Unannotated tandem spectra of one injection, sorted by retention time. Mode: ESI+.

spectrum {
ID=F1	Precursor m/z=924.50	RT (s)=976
| Mass | relative abundance |
| ---: | ---: |
| 922.040 | 75 |
| 921.533 | 69 |
| 919.629 | 58 |
| 917.342 | 87 |
| 911.498 | 84 |
| 911.424 | 75 |
| 909.379 | 53 |
| 908.408 | 62 |
| 907.453 | 100 |
| 907.271 | 82 |
| 904.579 | 69 |
| 902.500 | 62 |
| 532.277 | 99 |
| 517.307 | 55 |
}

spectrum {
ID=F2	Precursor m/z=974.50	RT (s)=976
| Mass | relative abundance |
| ---: | ---: |
| 972.938 | 39 |
| 969.529 | 30 |
| 968.381 | 34 |
| 966.341 | 29 |
| 964.527 | 34 |
| 963.446 | 39 |
| 961.420 | 36 |
| 960.218 | 34 |
| 958.492 | 40 |
| 953.267 | 36 |
| 951.318 | 31 |
| 533.285 | 31 |
| 532.277 | 100 |
| 516.306 | 71 |
}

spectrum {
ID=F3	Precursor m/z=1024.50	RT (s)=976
| Mass | relative abundance |
| ---: | ---: |
| 1020.606 | 45 |
| 1016.250 | 45 |
| 1015.432 | 50 |
| 1014.556 | 46 |
| 1013.577 | 50 |
| 1011.560 | 48 |
| 1010.602 | 50 |
| 1009.287 | 41 |
| 1008.532 | 43 |
| 1002.280 | 41 |
| 1001.468 | 43 |
| 994.736 | 53 |
| 532.278 | 100 |
| 516.304 | 62 |
}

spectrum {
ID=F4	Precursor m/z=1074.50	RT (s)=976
| Mass | relative abundance |
| ---: | ---: |
| 1071.992 | 42 |
| 1069.912 | 93 |
| 1065.405 | 48 |
| 1063.654 | 41 |
| 1063.582 | 50 |
| 1061.490 | 41 |
| 1060.552 | 52 |
| 1060.386 | 45 |
| 1059.223 | 50 |
| 1056.588 | 45 |
| 1054.169 | 40 |
| 533.278 | 40 |
| 532.280 | 100 |
| 516.304 | 42 |
}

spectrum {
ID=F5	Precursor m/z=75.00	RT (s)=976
| Mass | relative abundance |
| ---: | ---: |
| 72.044 | 4 |
| 70.064 | 9 |
| 69.044 | 27 |
| 67.049 | 4 |
| 65.039 | 4 |
| 61.027 | 5 |
| 60.083 | 7 |
| 60.051 | 8 |
| 59.050 | 100 |
| 58.066 | 4 |
| 56.049 | 6 |
| 55.053 | 4 |
| 53.039 | 12 |
| 53.002 | 12 |
}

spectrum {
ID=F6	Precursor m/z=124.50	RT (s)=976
| Mass | relative abundance |
| ---: | ---: |
| 122.093 | 12 |
| 121.027 | 10 |
| 119.089 | 8 |
| 118.086 | 100 |
| 108.082 | 7 |
| 91.054 | 13 |
| 79.055 | 9 |
| 73.066 | 10 |
| 72.081 | 13 |
| 70.065 | 7 |
| 65.039 | 13 |
| 59.072 | 21 |
| 59.049 | 19 |
| 58.065 | 46 |
}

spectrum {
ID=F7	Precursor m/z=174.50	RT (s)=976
| Mass | relative abundance |
| ---: | ---: |
| 170.100 | 33 |
| 163.125 | 21 |
| 163.038 | 32 |
| 162.111 | 43 |
| 158.156 | 87 |
| 155.091 | 29 |
| 149.023 | 100 |
| 145.067 | 21 |
| 135.089 | 29 |
| 135.045 | 56 |
| 133.066 | 36 |
| 102.090 | 23 |
| 81.069 | 25 |
| 73.065 | 41 |
}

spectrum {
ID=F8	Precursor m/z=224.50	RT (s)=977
| Mass | relative abundance |
| ---: | ---: |
| 222.112 | 18 |
| 220.180 | 52 |
| 219.173 | 48 |
| 217.107 | 33 |
| 214.090 | 24 |
| 205.159 | 87 |
| 165.055 | 24 |
| 159.065 | 30 |
| 149.022 | 100 |
| 145.100 | 19 |
| 135.115 | 19 |
| 129.066 | 22 |
| 93.068 | 23 |
| 77.038 | 18 |
}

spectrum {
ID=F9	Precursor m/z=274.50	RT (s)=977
| Mass | relative abundance |
| ---: | ---: |
| 270.280 | 3 |
| 265.174 | 3 |
| 256.301 | 13 |
| 221.119 | 3 |
| 209.118 | 4 |
| 205.088 | 6 |
| 201.049 | 3 |
| 195.104 | 3 |
| 151.026 | 3 |
| 150.025 | 12 |
| 149.023 | 100 |
| 135.079 | 3 |
| 121.027 | 4 |
| 57.069 | 4 |
}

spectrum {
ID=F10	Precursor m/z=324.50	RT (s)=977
| Mass | relative abundance |
| ---: | ---: |
| 318.297 | 36 |
| 315.183 | 36 |
| 314.344 | 42 |
| 312.327 | 74 |
| 307.240 | 34 |
| 302.298 | 41 |
| 279.895 | 38 |
| 279.230 | 33 |
| 277.891 | 56 |
| 277.215 | 32 |
| 197.925 | 53 |
| 169.049 | 58 |
| 167.033 | 100 |
| 125.022 | 43 |
}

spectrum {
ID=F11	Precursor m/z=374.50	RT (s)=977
| Mass | relative abundance |
| ---: | ---: |
| 372.310 | 26 |
| 371.274 | 53 |
| 370.299 | 29 |
| 359.154 | 36 |
| 355.150 | 31 |
| 354.212 | 30 |
| 353.205 | 69 |
| 351.193 | 30 |
| 257.073 | 100 |
| 201.046 | 32 |
| 193.102 | 25 |
| 157.101 | 21 |
| 149.021 | 35 |
| 85.026 | 23 |
}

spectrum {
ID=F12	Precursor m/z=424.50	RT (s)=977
| Mass | relative abundance |
| ---: | ---: |
| 415.120 | 100 |
| 414.320 | 36 |
| 410.285 | 33 |
| 409.294 | 42 |
| 409.190 | 45 |
| 408.279 | 45 |
| 407.281 | 60 |
| 401.208 | 36 |
| 389.267 | 33 |
| 377.159 | 30 |
| 373.155 | 58 |
| 343.073 | 39 |
| 273.069 | 35 |
| 119.085 | 40 |
}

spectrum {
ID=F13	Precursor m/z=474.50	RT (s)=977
| Mass | relative abundance |
| ---: | ---: |
| 470.341 | 7 |
| 467.268 | 5 |
| 465.275 | 17 |
| 465.119 | 5 |
| 464.286 | 24 |
| 463.241 | 13 |
| 459.293 | 6 |
| 453.167 | 14 |
| 445.119 | 9 |
| 341.020 | 7 |
| 299.139 | 10 |
| 185.076 | 14 |
| 184.073 | 100 |
| 104.107 | 21 |
}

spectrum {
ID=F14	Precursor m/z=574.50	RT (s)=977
| Mass | relative abundance |
| ---: | ---: |
| 563.319 | 13 |
| 562.259 | 6 |
| 561.297 | 17 |
| 560.201 | 14 |
| 559.203 | 6 |
| 556.279 | 6 |
| 517.330 | 10 |
| 500.302 | 11 |
| 482.290 | 20 |
| 466.283 | 13 |
| 465.283 | 34 |
| 464.279 | 100 |
| 367.333 | 8 |
| 337.273 | 20 |
}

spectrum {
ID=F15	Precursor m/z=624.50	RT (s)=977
| Mass | relative abundance |
| ---: | ---: |
| 621.349 | 36 |
| 618.204 | 54 |
| 617.362 | 35 |
| 617.168 | 47 |
| 616.175 | 100 |
| 612.186 | 48 |
| 611.192 | 54 |
| 610.184 | 86 |
| 603.308 | 28 |
| 538.267 | 29 |
| 520.249 | 72 |
| 502.234 | 31 |
| 355.067 | 64 |
| 337.271 | 27 |
}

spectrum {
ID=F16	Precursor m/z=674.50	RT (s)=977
| Mass | relative abundance |
| ---: | ---: |
| 664.382 | 48 |
| 663.363 | 38 |
| 662.400 | 36 |
| 662.264 | 28 |
| 661.375 | 87 |
| 661.256 | 79 |
| 660.330 | 38 |
| 659.326 | 100 |
| 657.320 | 33 |
| 576.218 | 29 |
| 558.207 | 47 |
| 544.218 | 32 |
| 543.231 | 44 |
| 329.150 | 81 |
}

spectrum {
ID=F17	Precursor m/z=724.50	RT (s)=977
| Mass | relative abundance |
| ---: | ---: |
| 722.426 | 10 |
| 721.263 | 12 |
| 719.216 | 27 |
| 718.212 | 46 |
| 717.216 | 100 |
| 715.323 | 13 |
| 709.412 | 10 |
| 706.409 | 11 |
| 705.416 | 23 |
| 704.464 | 13 |
| 702.219 | 16 |
| 701.239 | 23 |
| 513.123 | 21 |
| 495.108 | 10 |
}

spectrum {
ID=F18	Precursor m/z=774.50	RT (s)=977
| Mass | relative abundance |
| ---: | ---: |
| 772.536 | 100 |
| 770.459 | 71 |
| 769.414 | 70 |
| 764.401 | 58 |
| 760.217 | 76 |
| 759.207 | 50 |
| 758.230 | 94 |
| 756.552 | 75 |
| 755.424 | 50 |
| 754.429 | 98 |
| 752.488 | 51 |
| 750.440 | 52 |
| 532.274 | 85 |
| 184.070 | 65 |
}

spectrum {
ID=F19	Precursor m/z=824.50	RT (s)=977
| Mass | relative abundance |
| ---: | ---: |
| 822.465 | 34 |
| 820.535 | 38 |
| 819.381 | 40 |
| 817.564 | 34 |
| 816.551 | 34 |
| 816.484 | 29 |
| 814.424 | 31 |
| 808.444 | 42 |
| 807.588 | 41 |
| 806.546 | 48 |
| 805.496 | 35 |
| 532.280 | 100 |
| 516.304 | 39 |
| 343.075 | 40 |
}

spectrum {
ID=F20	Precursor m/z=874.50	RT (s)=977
| Mass | relative abundance |
| ---: | ---: |
| 869.366 | 30 |
| 867.495 | 31 |
| 864.461 | 34 |
| 863.420 | 45 |
| 861.451 | 34 |
| 860.587 | 38 |
| 858.510 | 35 |
| 858.382 | 46 |
| 857.381 | 100 |
| 856.564 | 54 |
| 854.475 | 38 |
| 853.426 | 33 |
| 533.268 | 31 |
| 532.288 | 73 |
}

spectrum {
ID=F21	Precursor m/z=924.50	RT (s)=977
| Mass | relative abundance |
| ---: | ---: |
| 922.605 | 39 |
| 920.864 | 74 |
| 920.475 | 47 |
| 917.355 | 92 |
| 915.521 | 51 |
| 913.500 | 43 |
| 912.659 | 53 |
| 912.516 | 45 |
| 909.258 | 53 |
| 907.279 | 50 |
| 906.457 | 46 |
| 905.622 | 48 |
| 905.475 | 54 |
| 532.285 | 100 |
}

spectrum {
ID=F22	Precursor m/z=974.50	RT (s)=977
| Mass | relative abundance |
| ---: | ---: |
| 970.875 | 25 |
| 968.590 | 29 |
| 967.509 | 24 |
| 966.535 | 26 |
| 963.484 | 29 |
| 962.372 | 47 |
| 961.931 | 27 |
| 955.585 | 30 |
| 955.412 | 24 |
| 953.417 | 28 |
| 952.574 | 24 |
| 952.443 | 41 |
| 532.275 | 100 |
| 516.307 | 29 |
}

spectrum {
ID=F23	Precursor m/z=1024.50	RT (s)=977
| Mass | relative abundance |
| ---: | ---: |
| 1024.499 | 36 |
| 1020.246 | 44 |
| 1019.338 | 39 |
| 1017.716 | 32 |
| 1015.410 | 31 |
| 1013.617 | 30 |
| 1012.342 | 44 |
| 1011.466 | 29 |
| 1004.341 | 39 |
| 1002.522 | 32 |
| 533.281 | 34 |
| 532.279 | 100 |
| 516.305 | 40 |
| 416.220 | 30 |
}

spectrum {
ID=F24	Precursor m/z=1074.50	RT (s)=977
| Mass | relative abundance |
| ---: | ---: |
| 1065.419 | 42 |
| 1064.570 | 47 |
| 1063.843 | 40 |
| 1060.456 | 42 |
| 1058.273 | 52 |
| 1056.728 | 68 |
| 1056.537 | 44 |
| 1055.412 | 42 |
| 1054.630 | 63 |
| 1053.655 | 38 |
| 1053.054 | 49 |
| 534.286 | 47 |
| 532.280 | 100 |
| 416.208 | 51 |
}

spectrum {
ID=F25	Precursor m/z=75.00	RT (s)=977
| Mass | relative abundance |
| ---: | ---: |
| 73.065 | 3 |
| 70.062 | 7 |
| 69.042 | 27 |
| 65.040 | 4 |
| 61.028 | 5 |
| 60.079 | 5 |
| 60.047 | 8 |
| 59.047 | 100 |
| 58.870 | 5 |
| 58.067 | 5 |
| 55.051 | 2 |
| 53.037 | 7 |
| 53.002 | 13 |
| 51.022 | 3 |
}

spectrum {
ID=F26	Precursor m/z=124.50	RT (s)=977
| Mass | relative abundance |
| ---: | ---: |
| 122.093 | 11 |
| 121.030 | 10 |
| 120.079 | 10 |
| 118.086 | 100 |
| 109.067 | 14 |
| 108.079 | 12 |
| 91.055 | 10 |
| 77.039 | 8 |
| 73.064 | 16 |
| 72.081 | 10 |
| 65.039 | 19 |
| 59.072 | 11 |
| 59.050 | 24 |
| 58.066 | 56 |
}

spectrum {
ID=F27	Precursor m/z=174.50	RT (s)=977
| Mass | relative abundance |
| ---: | ---: |
| 170.094 | 22 |
| 163.037 | 29 |
| 162.114 | 34 |
| 161.100 | 21 |
| 158.152 | 100 |
| 157.091 | 23 |
| 149.021 | 68 |
| 135.107 | 28 |
| 135.042 | 45 |
| 133.063 | 18 |
| 130.065 | 20 |
| 121.027 | 20 |
| 107.048 | 21 |
| 77.039 | 18 |
}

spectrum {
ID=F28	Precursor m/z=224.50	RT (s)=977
| Mass | relative abundance |
| ---: | ---: |
| 219.173 | 22 |
| 217.108 | 22 |
| 209.158 | 20 |
| 205.159 | 96 |
| 175.148 | 21 |
| 165.053 | 33 |
| 159.063 | 40 |
| 149.022 | 100 |
| 133.096 | 23 |
| 129.069 | 24 |
| 95.085 | 25 |
| 93.068 | 30 |
| 91.052 | 30 |
| 77.037 | 20 |
}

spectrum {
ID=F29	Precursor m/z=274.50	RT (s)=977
| Mass | relative abundance |
| ---: | ---: |
| 270.277 | 3 |
| 256.298 | 10 |
| 209.119 | 3 |
| 205.086 | 9 |
| 201.050 | 4 |
| 150.026 | 13 |
| 149.023 | 100 |
| 135.080 | 3 |
| 133.099 | 4 |
| 121.028 | 7 |
| 95.085 | 3 |
| 91.054 | 3 |
| 69.067 | 3 |
| 57.069 | 5 |
}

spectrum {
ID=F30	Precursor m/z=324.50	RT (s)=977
| Mass | relative abundance |
| ---: | ---: |
| 318.304 | 53 |
| 317.191 | 36 |
| 314.345 | 38 |
| 312.329 | 72 |
| 301.143 | 35 |
| 279.893 | 59 |
| 279.232 | 38 |
| 277.894 | 51 |
| 277.216 | 50 |
| 241.106 | 45 |
| 197.930 | 45 |
| 169.048 | 50 |
| 167.034 | 100 |
| 125.023 | 36 |
}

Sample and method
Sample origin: Homo sapiens
MS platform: TripleTOF 5600+
Study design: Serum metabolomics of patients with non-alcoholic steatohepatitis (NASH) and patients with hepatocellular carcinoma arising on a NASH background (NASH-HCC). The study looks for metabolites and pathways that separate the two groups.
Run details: material: serum; clinical group: NASH with hepatocellular carcinoma; method: SWATH positive mode
Data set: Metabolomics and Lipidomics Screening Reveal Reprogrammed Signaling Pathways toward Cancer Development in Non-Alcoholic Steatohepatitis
